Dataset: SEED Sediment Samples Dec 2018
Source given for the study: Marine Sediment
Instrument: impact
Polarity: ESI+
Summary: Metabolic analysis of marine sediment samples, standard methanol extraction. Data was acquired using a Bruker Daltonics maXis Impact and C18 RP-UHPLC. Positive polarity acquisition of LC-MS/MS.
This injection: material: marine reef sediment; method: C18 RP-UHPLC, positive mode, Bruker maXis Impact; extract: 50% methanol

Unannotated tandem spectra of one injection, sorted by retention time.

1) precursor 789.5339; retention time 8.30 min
789.5341 999

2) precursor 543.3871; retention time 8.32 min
200.9532 131
226.9504 23
256.2618 30
543.3864 999

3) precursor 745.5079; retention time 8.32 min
745.5077 999

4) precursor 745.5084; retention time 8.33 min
745.5084 999

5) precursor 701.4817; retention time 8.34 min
701.4817 999

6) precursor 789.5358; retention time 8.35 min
158.9652 34
174.9533 80
200.9526 96
226.9512 55
242.9405 32
308.2664 29
310.9300 73
378.9209 54
446.8995 37
768.8215 51
769.1571 51
787.4983 124
787.9885 116
789.5375 999

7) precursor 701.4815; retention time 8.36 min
226.9514 8
701.4822 999

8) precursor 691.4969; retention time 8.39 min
90.9784 36
158.9650 73
200.9494 52
216.9234 72
226.9505 178
352.9032 38
671.0836 25
688.4227 27
689.4864 54
691.4949 999

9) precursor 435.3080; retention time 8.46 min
90.9764 107
435.3079 999

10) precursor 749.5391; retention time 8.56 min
158.9646 42
216.9229 141
218.9217 43
226.9507 101
746.4852 68
747.4836 38
747.9592 39
749.5427 999

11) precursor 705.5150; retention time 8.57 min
90.9786 11
158.9664 16
200.9507 16
226.9521 62
232.9163 10
300.8961 11
310.9285 15
326.8944 9
362.9282 12
368.8882 9
681.4317 9
702.4710 11
703.4650 11
705.5139 999

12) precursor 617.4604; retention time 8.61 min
216.9227 20
289.9426 22
291.9414 21
311.9471 18
331.9530 22
351.9607 24
393.9704 76
413.9749 51
415.9775 25
455.9847 59
475.9926 80
477.9909 97
540.0069 234
558.0169 79
583.3718 125
583.8746 94
584.3839 24
617.4589 999

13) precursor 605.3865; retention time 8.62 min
200.9514 390
218.9197 46
336.9265 43
605.3891 999

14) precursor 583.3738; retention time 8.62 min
133.0855 12
184.8880 12
200.9527 14
262.8667 12
311.2970 47
581.8632 13
583.3738 999

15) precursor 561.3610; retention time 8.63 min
158.9639 7
226.9514 12
311.2929 23
559.1312 22
559.5208 19
561.3601 999

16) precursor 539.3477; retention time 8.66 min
90.9755 18
128.9540 12
200.9525 122
256.2626 14
311.2953 59
312.2986 20
539.3466 999

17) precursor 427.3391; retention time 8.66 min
90.9761 82
158.9635 221
226.9507 32
427.3397 999

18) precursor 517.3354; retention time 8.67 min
128.9534 9
184.8902 10
311.2962 49
312.2953 13
517.3339 999

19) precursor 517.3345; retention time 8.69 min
90.9738 21
311.2977 45
517.3336 999

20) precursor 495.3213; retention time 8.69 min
184.8869 27
226.9545 34
311.2942 17
495.3202 999

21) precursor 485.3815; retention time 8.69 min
90.9769 55
184.8897 107
226.9528 49
228.2280 90
246.2435 56
255.2281 47
256.2625 80
283.2619 160
311.2943 237
312.3006 76
482.2603 48
485.3824 999

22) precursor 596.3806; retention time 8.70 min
190.9245 50
200.9510 174
216.9263 22
226.9482 37
254.8983 28
311.2927 27
312.3240 29
596.3825 999

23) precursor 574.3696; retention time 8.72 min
226.9529 23
310.8320 25
337.3093 24
574.3705 999

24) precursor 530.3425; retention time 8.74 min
64.9772 17
184.8909 10
190.9256 13
200.9508 51
226.9478 13
337.3097 30
530.3416 999

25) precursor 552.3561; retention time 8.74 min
550.6216 234
552.3562 999

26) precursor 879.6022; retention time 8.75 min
158.9629 12
200.9526 15
216.9253 5
226.9491 11
311.2935 6
336.9295 8
362.9311 5
472.8997 6
876.5672 9
877.5970 9
879.6027 999

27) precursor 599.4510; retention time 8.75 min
158.9635 83
200.9532 467
216.9291 77
226.9472 79
530.3408 107
596.5957 141
597.3752 195
597.6143 121
597.7205 95
599.4462 999

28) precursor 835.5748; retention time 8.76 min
226.9512 17
833.5612 50
835.5757 999

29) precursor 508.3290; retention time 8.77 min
90.9753 25
184.8895 23
224.8824 15
283.2496 13
337.3056 17
505.3374 13
508.3282 999

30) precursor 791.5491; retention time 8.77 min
226.9549 9
789.5387 8
791.5499 999

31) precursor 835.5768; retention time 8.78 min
158.9636 31
216.9233 14
226.9498 129
358.8627 15
362.9283 41
430.9160 25
833.0269 23
833.5598 43
835.5759 999

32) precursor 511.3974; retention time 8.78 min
158.9682 16
184.8853 19
252.8808 15
256.2600 35
283.2625 46
508.3314 140
508.8290 107
509.3307 59
511.3981 999

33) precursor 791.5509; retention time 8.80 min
158.9623 30
200.9535 59
226.9522 97
378.9145 17
769.1455 19
788.4846 32
789.0276 19
789.5338 330
791.5496 999

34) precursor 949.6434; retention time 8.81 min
158.9637 38
226.9487 95
336.9277 55
608.8746 21
947.6094 19
949.6442 999

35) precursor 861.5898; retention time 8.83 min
158.9654 5
226.9501 19
336.9247 5
837.5192 5
837.8480 7
859.5811 5
861.5904 999

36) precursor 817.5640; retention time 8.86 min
90.9776 7
158.9640 13
216.9260 10
226.9503 21
794.1646 6
794.4921 5
798.8451 5
817.5640 999

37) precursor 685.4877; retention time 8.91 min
158.9627 15
200.9531 7
216.9210 18
226.9503 14
280.8939 13
683.4271 9
683.9375 12
685.4864 999

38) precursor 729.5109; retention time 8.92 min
158.9638 46
200.9520 48
226.9504 90
252.8737 45
320.8640 107
388.8488 60
394.8946 51
727.4863 65
729.5110 999

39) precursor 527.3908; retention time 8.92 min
184.8887 124
190.9228 62
200.9523 72
252.8777 101
524.3574 44
525.2883 72
527.3906 999

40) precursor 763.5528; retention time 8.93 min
90.9766 17
140.0699 8
158.9642 14
200.9538 10
216.9216 29
226.9513 63
232.9138 5
352.9048 12
354.8942 6
730.4812 17
730.9749 17
731.4855 7
739.4616 14
739.7893 10
761.4554 5
763.5540 999

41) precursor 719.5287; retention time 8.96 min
174.9518 15
184.8898 5
200.9514 12
226.9523 11
242.9362 9
252.8760 9
310.9247 13
320.8628 8
378.9128 11
686.4509 8
719.5278 999

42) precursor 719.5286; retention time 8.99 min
158.9641 34
174.9547 54
200.9542 90
252.8747 67
310.9247 81
320.8569 38
378.8239 33
378.9135 62
686.4618 55
686.9554 44
695.4366 42
719.5250 999

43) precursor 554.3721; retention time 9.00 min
90.9764 115
158.9635 156
216.9233 197
226.9530 189
551.6331 193
552.3546 999
552.6360 83
552.8602 344
554.3698 870

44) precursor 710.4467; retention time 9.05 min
90.9773 55
158.9634 136
200.9538 255
216.9262 76
218.9165 71
226.9476 63
268.9389 61
307.2623 90
310.9254 69
368.8777 96
610.6940 67
676.4238 54
707.4567 150
707.9474 82
708.4771 237
710.4424 999

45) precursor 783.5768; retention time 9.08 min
200.9504 62
226.9517 57
310.9304 54
393.2971 999
394.2994 259
413.2664 619
414.2711 172
415.2682 41

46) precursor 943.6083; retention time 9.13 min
158.9629 83
200.9526 90
216.9268 44
226.9495 166
336.9234 83
404.9090 34
540.8924 48
598.8692 36
608.8705 31
877.5700 90
878.0739 38
878.5771 33
943.6085 999

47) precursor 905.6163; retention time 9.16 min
90.9774 68
158.9653 116
200.9521 42
226.9522 445
336.9245 135
358.8562 43
362.9280 204
394.8852 64
404.9150 63
430.9076 125
566.8851 50
877.5701 110
878.0723 70
901.5865 79
905.6199 999

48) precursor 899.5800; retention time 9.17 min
158.9622 128
200.9508 99
216.9264 96
218.9180 48
226.9525 370
284.9090 46
307.2744 49
352.9017 78
362.9251 88
420.8722 46
420.9158 64
488.8859 169
556.8747 76
624.8521 45
750.4505 81
750.9630 75
834.0438 70
899.5814 999

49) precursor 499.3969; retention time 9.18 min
90.9768 101
158.9638 193
184.8877 70
226.9512 134
242.8430 14
252.8730 35
346.7848 13
497.2721 15
499.3973 999

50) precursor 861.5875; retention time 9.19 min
158.9617 33
200.9518 21
216.9247 10
218.9194 11
226.9499 77
294.9396 9
320.8645 14
326.8951 11
336.9310 11
368.8829 12
388.8516 14
394.8850 13
420.8867 14
456.8351 15
524.8290 15
833.5310 12
857.5703 11
861.5908 999

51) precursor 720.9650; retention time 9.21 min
158.9630 55
174.9541 77
200.9530 78
226.9524 115
227.2059 52
242.9375 31
252.8774 81
310.9260 122
312.8326 29
320.8641 54
378.8235 74
378.9171 94
388.8469 45
700.1132 34
718.7792 151
719.1108 119
719.4484 177
720.9642 999

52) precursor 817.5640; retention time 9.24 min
90.9783 17
158.9635 57
200.9518 53
216.9231 55
226.9501 144
310.9279 19
336.9248 17
352.9006 24
410.8569 29
817.5655 999

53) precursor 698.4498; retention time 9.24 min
158.9647 85
184.8891 15
200.9536 40
218.9173 13
226.9515 191
227.2004 35
230.9798 13
294.9382 17
430.8293 14
430.9187 18
661.9756 16
664.4572 16
698.4500 999

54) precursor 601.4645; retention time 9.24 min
90.9717 58
158.9634 143
190.9224 133
192.9203 110
200.9518 879
226.9490 169
326.8996 81
598.4001 338
598.9042 127
599.4122 97
601.4677 999

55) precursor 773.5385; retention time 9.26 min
90.9770 6
158.9631 18
200.9507 17
226.9509 67
242.9392 6
294.8677 6
336.9241 8
362.9265 14
378.9067 7
430.9144 7
436.8643 6
773.5387 999

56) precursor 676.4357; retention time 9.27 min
200.9517 201
201.9539 11
226.9483 23
227.2007 30
336.9256 77
404.9136 11
642.4653 9
674.7567 59
676.4366 999

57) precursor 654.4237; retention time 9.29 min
184.8917 8
200.9537 10
216.9218 8
226.9520 19
227.2017 23
228.2003 5
252.8777 6
310.9198 5
654.4228 999

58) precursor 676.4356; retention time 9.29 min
200.9517 999
216.9222 59
226.9523 90
336.9267 288
404.9099 66
676.4355 412

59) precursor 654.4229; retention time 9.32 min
80.9493 22
90.9737 22
158.9632 51
190.9219 18
200.9539 61
216.9233 33
226.9504 85
227.2015 27
252.8767 43
346.7888 22
654.4224 999

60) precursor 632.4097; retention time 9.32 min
158.9620 16
226.9513 28
227.2004 26
612.0453 6
632.4102 999

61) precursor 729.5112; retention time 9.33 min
158.9630 314
200.9525 168
218.9155 95
226.9535 174
252.8788 193
310.9273 93
320.8630 313
388.8516 101
390.8729 77
456.8359 148
632.4029 131
632.9168 70
685.4332 118
698.4561 114
698.9419 87
727.4827 119
727.9799 203
729.5089 999

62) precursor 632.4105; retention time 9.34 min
90.9769 10
148.9285 5
158.9626 37
226.9507 55
227.2007 17
228.2078 7
294.8683 6
362.8518 7
430.8324 6
612.0626 6
632.4104 999

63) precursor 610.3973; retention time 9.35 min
200.9520 105
226.9528 7
227.2004 30
228.2062 7
336.9272 14
610.3970 999

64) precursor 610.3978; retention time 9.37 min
90.9775 7
200.9518 84
226.9525 8
227.2002 24
228.2011 6
336.9253 12
610.3968 999

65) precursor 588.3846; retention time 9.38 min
200.9523 6
227.2014 24
588.3835 999

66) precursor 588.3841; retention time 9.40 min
227.2009 20
588.3837 999

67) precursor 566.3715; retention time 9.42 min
90.9766 5
158.9635 12
226.9520 18
227.2006 16
566.3708 999

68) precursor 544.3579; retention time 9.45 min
200.9520 5
227.1992 8
544.3577 999

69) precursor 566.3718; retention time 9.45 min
90.9767 109
158.9638 199
184.8883 41
200.9523 23
226.8745 21
226.9500 366
227.1985 28
294.8589 36
310.3115 18
311.2940 24
327.3344 17
563.3724 34
564.6068 19
566.3709 999

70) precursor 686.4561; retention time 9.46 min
158.9643 46
200.9510 33
216.9220 49
218.9191 27
226.9517 43
310.9251 17
321.2362 22
537.3307 188
537.8340 124
538.3330 28
538.8388 20
683.7935 22
684.4451 15
686.4565 999

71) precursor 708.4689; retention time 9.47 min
90.9770 61
158.9599 28
174.9520 45
200.9520 256
216.9232 48
226.9505 72
242.8473 41
310.9198 44
336.9279 58
368.8845 33
378.9192 32
453.3147 30
559.3493 55
559.8438 53
705.4062 29
708.4682 999

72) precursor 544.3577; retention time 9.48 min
64.9795 9
90.9754 17
158.9633 7
184.8874 12
200.9523 42
216.9208 10
226.9539 9
227.2011 17
252.8773 14
294.8618 11
541.5360 9
544.3566 999

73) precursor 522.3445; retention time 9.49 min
80.9487 6
158.9635 11
184.8889 28
227.1979 10
252.8762 29
320.8750 6
519.3409 7
522.3442 999

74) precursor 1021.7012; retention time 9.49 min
227.2009 8
1021.7000 999
